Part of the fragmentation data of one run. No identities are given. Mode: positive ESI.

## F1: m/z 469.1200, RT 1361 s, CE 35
         m/z       height
     211.050            6
     265.096            3
     340.027          100
     393.914            2

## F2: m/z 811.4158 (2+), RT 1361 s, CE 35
         m/z       height
     666.639           13
     680.214           53
     680.996           14
     722.718           15
     736.709          100
     737.496           26
     788.273           19
     788.941            8
     793.551            9
    1066.561            9
    1164.461            9
    1165.536           17
    1166.659            6
    1222.567            7

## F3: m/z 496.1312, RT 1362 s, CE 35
         m/z       height
     221.003           11
     238.030            8
     367.040          100

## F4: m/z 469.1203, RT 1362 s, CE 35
         m/z       height
     211.124            6
     265.086            4
     340.001          100
     393.899            2

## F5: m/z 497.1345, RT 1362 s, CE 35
         m/z       height
     221.071           13
     222.057            7
     237.937            9
     239.031            5
     367.006           71
     368.033          100

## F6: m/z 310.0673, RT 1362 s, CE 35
         m/z       height
     130.078          100
     164.073            4
     181.072           39
     192.970            2
     244.088            3
     246.067            7
     267.932            4
     282.069           12

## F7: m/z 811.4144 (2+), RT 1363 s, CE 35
         m/z       height
     665.783            7
     666.589           11
     680.122           54
     680.933            9
     722.705           12
     736.639          100
     737.513           22
     788.151           22
     793.134            8
    1065.470            7
    1164.596           10
    1165.584           13
    1221.498            6
    1222.582            7

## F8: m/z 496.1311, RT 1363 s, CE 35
         m/z       height
     221.093           11
     238.028            7
     367.054          100

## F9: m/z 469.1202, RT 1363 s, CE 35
         m/z       height
     211.084            5
     264.988            5
     340.074          100
     394.108            2

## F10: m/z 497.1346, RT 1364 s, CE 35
         m/z       height
     221.063           14
     222.104            7
     238.018           11
     238.984            5
     367.044           70
     368.040          100

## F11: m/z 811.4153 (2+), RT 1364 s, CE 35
         m/z       height
     666.103           20
     679.874           39
     680.488           49
     722.628           21
     727.749            8
     736.327           74
     736.992          100
     788.168           28
     788.975           10
     793.149            9
    1065.515           11
    1164.525           23
    1165.608           20
    1221.522           10

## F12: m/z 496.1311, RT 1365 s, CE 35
         m/z       height
     221.101           13
     238.067            9
     367.053          100

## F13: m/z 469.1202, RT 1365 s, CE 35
         m/z       height
     211.108            5
     265.137            4
     340.026          100
     394.130            2

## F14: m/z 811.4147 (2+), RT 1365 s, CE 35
         m/z       height
     666.034           12
     680.096           46
     680.945            8
     722.683           10
     736.621          100
     737.457           17
     787.932            7
     788.578           12
     793.523            9
    1065.492            6
    1164.540           16
    1165.489           11
    1221.644            6
    1222.538            6

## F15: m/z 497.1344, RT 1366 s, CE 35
         m/z       height
     221.013           13
     222.119            7
     237.974            7
     238.930            4
     367.025           61
     368.007          100

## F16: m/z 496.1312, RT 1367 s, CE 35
         m/z       height
     221.018           11
     238.085            7
     367.067          100

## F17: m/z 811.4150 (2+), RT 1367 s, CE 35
         m/z       height
     665.875           12
     666.538           12
     680.082           73
     680.905           12
     722.670           17
     736.310           79
     736.968          100
     788.167           21
     793.213           13
    1065.524            9
    1164.469           23
    1165.518           19
    1221.533            9
    1222.608            9

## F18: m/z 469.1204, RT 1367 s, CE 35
         m/z       height
     210.970            7
     265.081            4
     339.997          100

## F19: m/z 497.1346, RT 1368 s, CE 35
         m/z       height
     221.014           15
     222.113            6
     237.974           11
     239.053            5
     367.081           78
     368.077          100

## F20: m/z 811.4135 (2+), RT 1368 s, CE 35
         m/z       height
     666.082           11
     680.086           44
     680.988           12
     722.381            7
     723.040           12
     736.626          100
     737.459           23
     788.228           18
     793.241            6
     794.136            6
    1066.527            6
    1164.580           13
    1165.543           15
    1221.569            6

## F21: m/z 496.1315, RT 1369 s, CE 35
         m/z       height
     220.982           11
     238.051            8
     367.068          100

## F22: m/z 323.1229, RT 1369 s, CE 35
         m/z       height
     305.966          100

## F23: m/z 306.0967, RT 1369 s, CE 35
         m/z       height
     130.118          100

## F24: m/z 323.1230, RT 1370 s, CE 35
         m/z       height
     305.971          100

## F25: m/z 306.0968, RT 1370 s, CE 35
         m/z       height
     130.104          100

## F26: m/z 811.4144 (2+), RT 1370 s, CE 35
         m/z       height
     666.118           12
     679.806           24
     680.526           35
     722.683           15
     736.623          100
     737.477           18
     787.832            9
     788.501           19
     793.575           11
     801.733            5
    1065.551            6
    1066.510            6
    1164.522           14
    1165.518           13

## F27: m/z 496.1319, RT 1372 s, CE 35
         m/z       height
     221.064           12
     237.943            9
     367.030          100

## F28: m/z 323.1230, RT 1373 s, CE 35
         m/z       height
     305.973          100

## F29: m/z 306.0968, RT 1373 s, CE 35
         m/z       height
     130.088          100

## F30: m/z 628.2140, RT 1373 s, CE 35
         m/z       height
     325.183            8
     413.430           22
     414.350           16
     415.313           31
     441.839            9
     463.243            7
     479.232           12
     488.356           10
     563.653            8
     567.764            7
     594.555            8
     596.202            8
     609.310          100
     610.490           46

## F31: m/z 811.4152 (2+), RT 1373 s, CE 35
         m/z       height
     666.106           21
     679.842           49
     680.538           47
     722.673           22
     736.318           90
     737.015          100
     788.132           30
     793.540            8
     801.689            8
    1065.520           13
    1164.533           27
    1165.537           18
    1221.601           11
    1222.555            8

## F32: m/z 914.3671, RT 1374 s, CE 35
         m/z       height
     362.167           31
     502.796           27
     522.572           26
     562.465           19
     586.301           46
     609.355           33
     682.079           16
     730.472           40
     752.273          100
     798.138           16
     860.283           20
     889.435           64
     892.628           27
     896.342           22

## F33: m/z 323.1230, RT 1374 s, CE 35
         m/z       height
     306.042          100

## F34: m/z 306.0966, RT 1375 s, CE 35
         m/z       height
     130.107          100

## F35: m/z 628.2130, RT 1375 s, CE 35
         m/z       height
     195.191            7
     397.330           14
     414.120           21
     415.099           22
     416.388           21
     441.825            7
     448.000           26
     578.415            8
     584.367           15
     592.477           11
     607.187            9
     609.288          100
     610.446           24
     611.298            7

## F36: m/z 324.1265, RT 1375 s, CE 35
         m/z       height
     212.084            3
     268.159          100
     306.967           45

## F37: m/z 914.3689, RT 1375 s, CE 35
         m/z       height
     417.487           15
     470.470           16
     569.362           25
     609.184           33
     628.741           19
     630.605           17
     701.430           11
     716.154           10
     734.085           49
     738.194          100
     834.581           17
     881.867           32
     895.286           22
     896.120           63

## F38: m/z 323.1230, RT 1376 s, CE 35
         m/z       height
     305.992          100

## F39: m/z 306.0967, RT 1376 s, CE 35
         m/z       height
     130.087          100

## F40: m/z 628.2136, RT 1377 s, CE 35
         m/z       height
     383.096           18
     397.422           14
     414.099           15
     415.123           11
     418.210           11
     448.028           32
     463.139           14
     483.216            9
     583.090            9
     595.310           14
     596.579           10
     609.418          100
     610.540           44
     611.391           10

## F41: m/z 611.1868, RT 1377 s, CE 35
         m/z       height
     195.208           12
     365.374            7
     366.243           12
     368.284            8
     369.307           10
     397.252           40
     398.239          100
     399.312           13
     437.174           11
     448.189           43
     449.232           86
     450.258           18
     578.305           31
     579.331            7

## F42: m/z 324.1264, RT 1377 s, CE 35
         m/z       height
     212.187            4
     268.104           97
     307.021          100

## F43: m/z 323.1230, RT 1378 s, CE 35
         m/z       height
     306.116          100

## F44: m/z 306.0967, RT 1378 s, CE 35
         m/z       height
     130.061          100

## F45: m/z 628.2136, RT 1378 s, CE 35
         m/z       height
     381.438            8
     383.186           16
     396.379           10
     414.137           27
     415.101           25
     448.111           13
     450.440            9
     536.998           15
     538.168           11
     583.484           15
     595.162            7
     609.348          100
     610.399           78
     615.721            9

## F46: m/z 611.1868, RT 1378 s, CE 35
         m/z       height
     195.102           11
     236.216            9
     366.226           11
     369.260            9
     397.274           37
     398.271           91
     399.321           14
     436.246            8
     437.208           13
     448.225           47
     449.222          100
     450.288           18
     578.259           33
     579.232            8

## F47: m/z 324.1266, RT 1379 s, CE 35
         m/z       height
     212.229            3
     268.195          100
     307.118           61

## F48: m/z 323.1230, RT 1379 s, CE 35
         m/z       height
     305.995          100

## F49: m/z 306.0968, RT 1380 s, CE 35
         m/z       height
     130.098          100

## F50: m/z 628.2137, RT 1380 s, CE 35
         m/z       height
     231.078           14
     382.698           16
     395.852           12
     397.193           30
     413.310           15
     414.375           31
     415.388           57
     416.377           29
     442.081           21
     448.054           49
     469.341           12
     593.363           13
     609.370          100
     610.209           59

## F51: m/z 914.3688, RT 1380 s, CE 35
         m/z       height
     478.250           46
     588.331           49
     609.214           54
     610.196           63
     671.716           26
     702.479           27
     738.346           30
     747.956           19
     749.387           57
     752.161           42
     821.115           29
     826.440          100
     831.502           64
     853.191           30

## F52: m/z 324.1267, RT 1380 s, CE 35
         m/z       height
     212.238            3
     268.162          100
     307.055           24

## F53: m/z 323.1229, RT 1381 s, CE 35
         m/z       height
     306.055          100

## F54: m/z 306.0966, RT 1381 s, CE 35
         m/z       height
     130.086          100

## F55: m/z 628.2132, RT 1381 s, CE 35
         m/z       height
     383.376            4
     397.338            6
     413.463            7
     414.311           30
     415.163           28
     416.438            6
     441.274            8
     448.021            6
     523.914            5
     567.514            7
     595.379           14
     607.451            5
     609.227          100
     610.326           22

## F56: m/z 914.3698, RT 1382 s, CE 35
         m/z       height
     423.708          100
     572.312           22
     577.302           30
     606.509           17
     687.611           52
     697.076           47
     734.098           76
     792.441           70
     793.134           49
     798.955           29
     821.793           29
     831.352           29
     878.568           27
     896.173           84

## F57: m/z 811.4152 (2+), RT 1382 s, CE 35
         m/z       height
     665.901            6
     666.644           11
     680.124           46
     680.889           17
     722.818           15
     723.636            6
     736.673          100
     737.478           25
     788.231           21
     789.095            6
     793.644            9
    1164.570           10
    1165.580           17
    1222.591            6

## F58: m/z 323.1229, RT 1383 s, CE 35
         m/z       height
     306.030          100

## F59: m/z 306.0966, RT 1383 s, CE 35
         m/z       height
     130.133          100

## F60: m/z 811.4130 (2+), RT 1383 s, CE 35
         m/z       height
     666.224           15
     680.163           51
     681.040           13
     722.712           10
     727.803            7
     736.630          100
     737.498           25
     788.007            7
     788.628           19
     793.765           13
     801.818            7
    1065.534            7
    1164.583           17
    1165.577           12

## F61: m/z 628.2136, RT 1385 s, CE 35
         m/z       height
     364.419           19
     383.349           10
     397.136            6
     413.284           17
     414.391           20
     415.323           52
     416.206            7
     437.409            6
     462.222           13
     535.332            8
     567.630            7
     595.294           18
     609.249          100
     610.357           40

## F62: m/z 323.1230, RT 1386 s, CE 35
         m/z       height
     281.823            5
     306.072          100

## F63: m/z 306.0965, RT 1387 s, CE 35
         m/z       height
     130.087          100

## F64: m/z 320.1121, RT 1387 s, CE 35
         m/z       height
     130.117           27
     242.106           70
     254.182            6
     260.030           51
     270.121            2
     272.114            9
     284.133            4
     302.093          100

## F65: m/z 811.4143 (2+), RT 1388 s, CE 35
         m/z       height
     666.072           18
     679.830           35
     680.498           49
     722.696           19
     727.843            8
     736.341           70
     736.994          100
     787.854           12
     788.613           24
     793.315            9
    1066.457           11
    1164.543           17
    1165.568           22
    1222.640            8

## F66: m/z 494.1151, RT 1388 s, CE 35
         m/z       height
     177.115           11
     209.065            6
     219.037            2
     231.105           14
     306.173            6
     365.102          100
     419.111           11

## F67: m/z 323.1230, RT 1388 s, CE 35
         m/z       height
     281.984           11
     295.286            3
     299.916            2
     304.933            5
     305.984          100
     307.014            3

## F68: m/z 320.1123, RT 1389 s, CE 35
         m/z       height
     130.167           22
     242.122           66
     254.084            7
     260.107           45
     272.208           11
     278.942            2
     284.210            7
     302.072          100

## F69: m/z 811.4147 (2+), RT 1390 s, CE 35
         m/z       height
     666.163           16
     680.090           68
     680.916           11
     722.679           14
     736.331           60
     736.997          100
     788.137           24
     789.011            9
     793.309            9
    1065.417            7
    1066.483            9
    1164.497           20
    1165.546           15
    1222.633            7

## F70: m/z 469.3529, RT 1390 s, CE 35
         m/z       height
     236.897            4
     260.062            5
     265.128           19
     307.236            3
     340.082          100
     347.183            3
     352.927            4
     381.325            3
     389.117            7
     394.250            9
     404.910            3
     447.728            4
     451.148           15
     454.885            4

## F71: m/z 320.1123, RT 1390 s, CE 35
         m/z       height
     130.154           24
     242.106           74
     254.176            8
     260.014           50
     270.109            3
     272.084            9
     278.941            2
     284.146            6
     302.104          100

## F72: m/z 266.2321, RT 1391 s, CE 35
         m/z       height
     166.098           11
     174.164            3
     197.114            3
     202.087           53
     203.061            4
     206.104            3
     210.229            2
     223.029            3
     225.093            2
     238.016          100
     239.037            2
     248.989           51
     250.079            6
     251.021           24

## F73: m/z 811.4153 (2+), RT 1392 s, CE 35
         m/z       height
     666.097           13
     680.055           48
     680.924           10
     723.167           10
     736.649          100
     737.564           20
     788.164           17
     793.873            6
    1065.489            5
    1164.474           12
    1165.507           11
    1166.514            4
    1221.636            4
    1222.590            5

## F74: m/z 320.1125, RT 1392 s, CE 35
         m/z       height
     242.066           65
     254.049            5
     260.001           47
     272.087           13
     278.850            5
     284.123            4
     302.108          100

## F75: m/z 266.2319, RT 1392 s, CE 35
         m/z       height
     138.142            4
     166.054            9
     166.986            5
     174.127            4
     175.058            2
     202.144           44
     202.927            3
     223.119            3
     225.127            3
     234.213            4
     238.005          100
     249.198           25
     250.204            7
     251.050           23

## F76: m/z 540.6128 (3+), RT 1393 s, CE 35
         m/z       height
     203.314           10
     284.379           12
     378.686            7
     407.319            8
     440.274           22
     453.384            7
     496.492           22
     497.622           11
     523.273           11
     525.854           15
     626.427            8
     736.449          100
     737.061           28
    1221.498           13

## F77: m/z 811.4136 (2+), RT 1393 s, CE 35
         m/z       height
     666.145           15
     680.107           44
     680.946            9
     722.641           12
     736.621          100
     737.458           21
     788.108           20
     793.202            7
     801.793            5
    1065.516            7
    1066.495            4
    1164.531           16
    1165.571            8
    1221.573            7

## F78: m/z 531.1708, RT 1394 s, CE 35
         m/z       height
     175.140           16
     207.106           92
     225.100            2
     291.116            2
     351.034           33
     369.099          100

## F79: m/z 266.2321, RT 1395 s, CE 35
         m/z       height
     138.026            4
     166.064           12
     167.070            6
     174.041            3
     175.125            5
     201.997           51
     202.936            6
     223.123            3
     238.093          100
     239.135            6
     248.075            4
     249.069           28
     250.079            8
     251.071           21

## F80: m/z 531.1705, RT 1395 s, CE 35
         m/z       height
     175.060           16
     207.109          100
     291.145            3
     351.155           33
     369.010           94

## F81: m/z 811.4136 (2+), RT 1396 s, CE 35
         m/z       height
     666.129           11
     680.089           48
     680.997           11
     722.904            8
     723.550            5
     727.876            5
     736.625          100
     737.448           20
     788.159           16
     793.272            7
    1065.464            6
    1164.579           16
    1165.542           12
    1221.576            6

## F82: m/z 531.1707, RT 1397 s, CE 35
         m/z       height
     175.175           13
     207.115           91
     225.039            2
     291.124            3
     351.031           38
     369.079          100

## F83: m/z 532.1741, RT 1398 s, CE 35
         m/z       height
     175.044            7
     176.100            5
     207.096           77
     208.184           47
     225.003            2
     351.137           15
     352.045           27
     369.010           33
     370.083          100

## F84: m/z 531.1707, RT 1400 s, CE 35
         m/z       height
     175.097           15
     207.112           95
     291.198            3
     351.044           37
     369.025          100

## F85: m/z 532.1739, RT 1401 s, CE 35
         m/z       height
     175.078            8
     176.151            6
     207.068           95
     208.083           60
     225.130            3
     292.112            3
     351.075           16
     352.129           38
     369.174           52
     370.034          100

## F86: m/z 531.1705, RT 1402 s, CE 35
         m/z       height
     175.124           12
     207.085           93
     225.137            2
     351.080           33
     369.034          100

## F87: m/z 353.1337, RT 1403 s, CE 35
         m/z       height
     129.169            2
     336.147          100

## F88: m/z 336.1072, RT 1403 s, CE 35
         m/z       height
     132.168            2
     160.067          100

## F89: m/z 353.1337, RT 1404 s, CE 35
         m/z       height
     308.108            9
     335.219           16
     336.219          100

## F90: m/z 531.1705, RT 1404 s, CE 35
         m/z       height
     175.165           15
     207.088           89
     225.010            2
     291.086            2
     351.013           30
     369.024          100

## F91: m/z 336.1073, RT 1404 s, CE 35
         m/z       height
     132.081            2
     160.138          100

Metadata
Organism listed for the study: Brassica oleracea var. capitata
Acquired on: LTQ-FT (Thermo Fisher Scientific)
This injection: organism: Brassica oleracea var. capitata; tissue: leaf; cultivar: Teruyoshi
Title: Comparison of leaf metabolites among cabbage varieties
